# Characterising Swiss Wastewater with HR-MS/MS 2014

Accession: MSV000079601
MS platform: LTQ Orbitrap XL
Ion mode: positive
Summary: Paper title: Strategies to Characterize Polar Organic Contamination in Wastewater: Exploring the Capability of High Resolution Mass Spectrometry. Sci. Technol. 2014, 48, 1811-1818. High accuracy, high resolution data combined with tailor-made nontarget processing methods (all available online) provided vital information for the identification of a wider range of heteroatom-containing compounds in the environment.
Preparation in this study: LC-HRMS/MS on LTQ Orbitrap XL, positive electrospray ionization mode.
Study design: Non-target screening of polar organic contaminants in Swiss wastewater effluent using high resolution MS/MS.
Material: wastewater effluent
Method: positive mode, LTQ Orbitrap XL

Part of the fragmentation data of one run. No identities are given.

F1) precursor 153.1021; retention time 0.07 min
m/z          intensidade
76.917       0.038
83.912       0.704
95.000       0.025
107.000      0.034
111.957      0.047
123.112      0.095
125.055      0.241
134.946      1.000
136.002      0.275

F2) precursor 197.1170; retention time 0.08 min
m/z          intensidade
124.984      0.223
126.004      1.000
127.883      0.431
135.035      0.564
141.980      0.126
153.010      0.137
155.994      0.210
166.901      0.558
181.013      0.731
181.986      0.263

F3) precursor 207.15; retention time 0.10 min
m/z          intensidade
71.882       0.466
89.017       0.445
132.961      0.888
145.017      0.282
150.958      1.000
160.991      0.279
165.025      0.809
174.861      0.278
189.118      0.364
189.852      0.708

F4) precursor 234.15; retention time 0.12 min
m/z          intensidade
99.020       0.089
146.041      0.203
147.967      0.244
160.049      0.192
175.074      0.197
176.049      0.225
187.883      0.103
205.865      0.391
216.018      0.128
217.005      1.000

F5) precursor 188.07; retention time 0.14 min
m/z          intensidade
109.897      0.042
142.093      0.033
145.887      1.000
152.882      0.024
154.878      0.028
155.894      0.265
159.933      0.041
169.915      0.332
170.882      0.166
173.028      0.053

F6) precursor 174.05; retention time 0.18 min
m/z          intensidade
96.008       0.027
117.856      0.070
131.856      1.000
140.958      0.041
145.011      0.077
145.911      0.281
156.062      0.068
156.971      0.264
158.947      0.345
159.907      0.034

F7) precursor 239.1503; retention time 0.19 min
m/z          intensidade
71.956       0.070
165.995      0.053
170.896      0.160
182.036      1.000
193.132      0.055
195.089      0.520
196.991      0.041
206.953      0.228
220.918      0.246
221.895      0.080

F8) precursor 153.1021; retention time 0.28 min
m/z          intensidade
83.996       1.000
94.966       0.062
107.063      0.150
110.917      0.151
112.033      0.052
120.962      0.112
125.017      0.164
136.000      0.030

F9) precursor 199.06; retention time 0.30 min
m/z          intensidade
71.926       1.000
124.974      0.214
125.974      0.618
127.985      0.249
135.082      0.259
152.907      0.140
163.111      0.149
166.896      0.417
170.993      0.121
180.963      0.517

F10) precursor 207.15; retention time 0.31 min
m/z          intensidade
71.934       0.465
88.872       0.381
128.935      0.190
132.895      0.537
145.042      0.230
150.956      1.000
165.012      0.444
174.920      0.265
188.914      0.576
189.940      0.467

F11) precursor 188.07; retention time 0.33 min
m/z          intensidade
145.890      1.000
155.868      0.140
159.940      0.218
169.940      0.204
171.028      0.357

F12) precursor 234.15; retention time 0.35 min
m/z          intensidade
146.030      0.178
148.051      0.287
159.937      0.307
175.158      0.218
176.048      0.175
188.099      0.291
202.046      0.063
206.043      0.462
216.255      0.229
216.919      1.000

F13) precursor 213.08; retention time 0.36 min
m/z          intensidade
78.019       0.367
88.028       0.537
167.032      0.286
170.120      0.120
171.008      0.739
177.047      0.158
180.801      0.543
184.958      1.000
195.124      0.816
195.886      0.301

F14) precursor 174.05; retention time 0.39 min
m/z          intensidade
118.061      0.122
127.928      0.030
131.912      1.000
140.976      0.078
145.008      0.084
146.022      0.144
155.994      0.082
157.004      0.138
159.127      0.182
159.890      0.043

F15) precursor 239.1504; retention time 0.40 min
m/z          intensidade
71.927       0.067
77.892       0.087
133.027      0.036
170.975      0.171
182.027      1.000
192.984      0.071
195.145      0.224
206.897      0.273
221.037      0.199
222.013      0.062

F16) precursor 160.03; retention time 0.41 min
m/z          intensidade
72.017       0.069
84.000       0.023
113.908      0.276
115.958      0.096
117.046      0.043
128.008      0.100
142.015      1.000
143.028      0.312

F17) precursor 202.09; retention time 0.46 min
m/z          intensidade
101.972      0.023
123.980      0.083
131.870      0.042
141.977      0.076
145.905      1.000
166.880      0.056
169.821      0.095
173.958      0.101
184.062      0.040
184.909      0.448

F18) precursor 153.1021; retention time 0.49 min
m/z          intensidade
83.948       0.971
92.989       0.200
97.040       0.040
105.056      0.078
106.864      0.339
110.933      0.192
121.032      0.279
124.936      0.136
134.871      1.000
135.975      0.079

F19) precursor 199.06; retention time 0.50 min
m/z          intensidade
71.953       1.000
124.971      0.178
125.998      0.753
127.979      0.352
134.883      0.469
163.063      0.133
166.970      0.504
170.953      0.107
181.040      0.647
182.960      0.101

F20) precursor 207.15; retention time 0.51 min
m/z          intensidade
71.969       0.444
88.964       0.470
133.052      0.537
145.063      0.355
150.951      1.000
161.025      0.142
164.896      0.524
174.896      0.337
189.008      0.422
189.925      0.460

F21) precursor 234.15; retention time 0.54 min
m/z          intensidade
146.071      0.127
147.946      0.278
160.034      0.199
175.015      0.258
175.892      0.087
178.012      0.100
193.188      0.080
206.066      0.220
216.092      0.074
216.968      1.000

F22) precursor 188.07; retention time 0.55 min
m/z          intensidade
132.087      0.041
142.119      0.026
143.948      0.032
145.878      1.000
152.986      0.052
155.931      0.213
159.952      0.149
169.940      0.295
171.025      0.424
172.929      0.050

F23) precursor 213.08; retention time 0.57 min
m/z          intensidade
78.017       0.508
87.953       0.550
130.941      0.199
152.895      0.195
167.058      0.151
171.031      0.465
180.877      0.354
185.072      0.704
194.932      1.000
196.026      0.177

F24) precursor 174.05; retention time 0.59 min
m/z          intensidade
117.993      0.179
129.889      0.041
131.898      1.000
140.906      0.043
143.890      0.050
145.108      0.103
146.007      0.093
156.036      0.107
156.943      0.342
159.051      0.282

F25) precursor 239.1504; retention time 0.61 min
m/z          intensidade
71.975       0.119
77.968       0.068
162.995      0.025
170.928      0.127
179.030      0.035
181.964      1.000
195.064      0.438
207.036      0.287
220.979      0.277
221.915      0.113

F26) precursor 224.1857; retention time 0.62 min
m/z          intensidade
91.108       0.059
141.972      0.163
147.905      0.048
163.081      0.065
169.914      0.785
182.158      0.045
184.097      1.000
193.979      0.027
208.018      0.198
209.032      0.245

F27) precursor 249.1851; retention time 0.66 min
m/z          intensidade
189.000      0.046
202.845      0.023
207.039      0.036
213.154      0.029
215.986      0.032
216.792      0.928
231.055      1.000

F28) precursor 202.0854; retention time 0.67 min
m/z          intensidade
123.974      0.029
131.868      0.040
141.846      0.043
145.911      1.000
155.944      0.071
157.885      0.025
169.845      0.141
173.966      0.034
183.908      0.125
184.954      0.378

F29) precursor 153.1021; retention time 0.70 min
m/z          intensidade
83.936       0.591
106.873      0.060
108.953      0.066
110.997      0.157
120.863      0.583
134.912      1.000
135.843      0.039

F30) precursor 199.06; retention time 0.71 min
m/z          intensidade
124.837      0.108
125.919      0.132
127.982      0.091
134.945      0.201
142.928      0.094
152.983      0.049
154.813      1.000
166.977      0.099
170.869      0.367
180.933      0.159
